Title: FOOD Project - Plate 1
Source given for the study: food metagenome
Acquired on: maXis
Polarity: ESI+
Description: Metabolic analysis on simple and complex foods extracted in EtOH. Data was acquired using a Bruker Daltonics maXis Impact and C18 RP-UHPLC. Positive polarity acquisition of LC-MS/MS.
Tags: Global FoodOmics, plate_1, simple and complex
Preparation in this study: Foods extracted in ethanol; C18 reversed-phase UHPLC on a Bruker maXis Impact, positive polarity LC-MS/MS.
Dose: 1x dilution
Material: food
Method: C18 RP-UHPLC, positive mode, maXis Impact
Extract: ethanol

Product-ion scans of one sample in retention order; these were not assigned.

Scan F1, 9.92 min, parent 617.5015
s, above 30% of base peak: 337.2676 599.4943 617.5019
m, 5-30%: 81.0689 95.0838 109.0993 121.0994 123.1144 135.1135 137.1310 149.1301 243.2066 261.2154 263.2322 335.2516 338.2705 339.2832 525.4559 539.9945 543.4684 600.4962 615.4148

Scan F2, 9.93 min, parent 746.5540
s, above 30% of base peak: 184.0701 603.5231
m, 5-30%: 604.5264 746.5574
w, below 5%: 185.0727 265.2472 605.5302

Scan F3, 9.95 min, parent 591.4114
s, above 30% of base peak: 591.4117
m, 5-30%: 271.1853 293.2037 299.2166 321.2369 419.2695 465.3856 503.3625 588.5405 589.4013
w, below 5%: 127.1077 137.1293 155.1394 265.1751 294.2044 300.2211 327.2474 409.3233 447.3035 475.3288 504.3657 505.3736

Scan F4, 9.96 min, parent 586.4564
s, above 30% of base peak: 271.1866 299.2173 481.3801
m, 5-30%: 95.0838 99.0780 127.1088 155.1400 225.2196 271.2207 272.1899 293.2039 300.2176 321.2332 327.2463 328.2536 397.2895 409.3223 425.3205 453.3526 465.3856 482.3815 503.3618

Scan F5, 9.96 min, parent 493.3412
s, above 30% of base peak: 493.3418
m, 5-30%: 85.0999 95.0811 155.1402 184.0703 271.1874 272.1882 293.1677 299.2156 300.2245 321.1963 327.2453 355.2763 356.2820 377.2546 383.3083 384.3078 405.2896 491.3726 491.5288

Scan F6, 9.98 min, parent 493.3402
s, above 30% of base peak: 383.3080 493.3398
m, 5-30%: 83.0843 85.1000 127.1071 155.1388 184.0693 271.1824 272.1870 293.1684 299.2146 300.2177 321.1968 327.2464 349.2289 384.3136 405.2888
w, below 5%: 81.0658 137.1284 183.1678 328.2520 377.2629

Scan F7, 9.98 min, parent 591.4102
s, above 30% of base peak: 591.4114
m, 5-30%: 271.1849 293.2022 299.2159 321.2327 475.3279 503.3594 588.5359 589.3951
w, below 5%: 95.0841 127.1083 155.1396 265.1745 279.2268 300.2178 327.2448 381.2933 391.2352 447.3012 465.3889 481.3796 504.3630

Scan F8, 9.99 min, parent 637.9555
s, above 30% of base peak: 85.1003 117.0889 133.0828 141.1605 177.1085 279.2274 331.1995 621.4061 635.4249
m, 5-30%: 135.1113 166.0882 175.1298 188.0993 272.1930 327.1909 327.2389 339.2837 345.1820 383.2163 403.2263 461.2748 635.5100

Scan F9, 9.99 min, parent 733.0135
s, above 30% of base peak: 184.0700
m, 5-30%: 85.0990 87.0449 89.0584 102.0667 117.0882 133.0833 141.1613 177.1111 185.0712 199.2004 257.1855 257.2422 272.1910 294.2064 294.7037 317.1846 323.2246 331.2015 345.2240 535.2955
w, below 5%: 301.2166

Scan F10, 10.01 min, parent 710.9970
s, above 30% of base peak: 85.0987 89.0580 117.0881 133.0826 141.1609 177.1068 250.1760 316.2160 317.1841 433.2266 491.2698 573.4760
m, 5-30%: 184.0674 191.1243 228.1638 265.1817 272.1900 294.2026 361.2108 403.2198 621.4070 679.4352

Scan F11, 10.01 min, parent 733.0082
s, above 30% of base peak: 141.1601 184.0687
m, 5-30%: 85.0986 89.0569 99.1153 117.0883 133.0839 175.1290 177.1090 185.0715 199.0883 199.1984 228.1645 257.1840 257.2444 279.1953 317.1849 323.2233 329.1930 417.2291 505.3184 679.4386

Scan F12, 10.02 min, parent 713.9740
s, above 30% of base peak: 577.5054 713.9760
m, 5-30%: 85.0995 117.0883 141.1594 573.4738 574.4755 578.5052
w, below 5%: 133.0828 135.1153 184.0692 199.2003 228.1671 239.2309 265.2446 272.1919 308.2894 317.1838 433.2343 491.2708 577.4420 679.4457
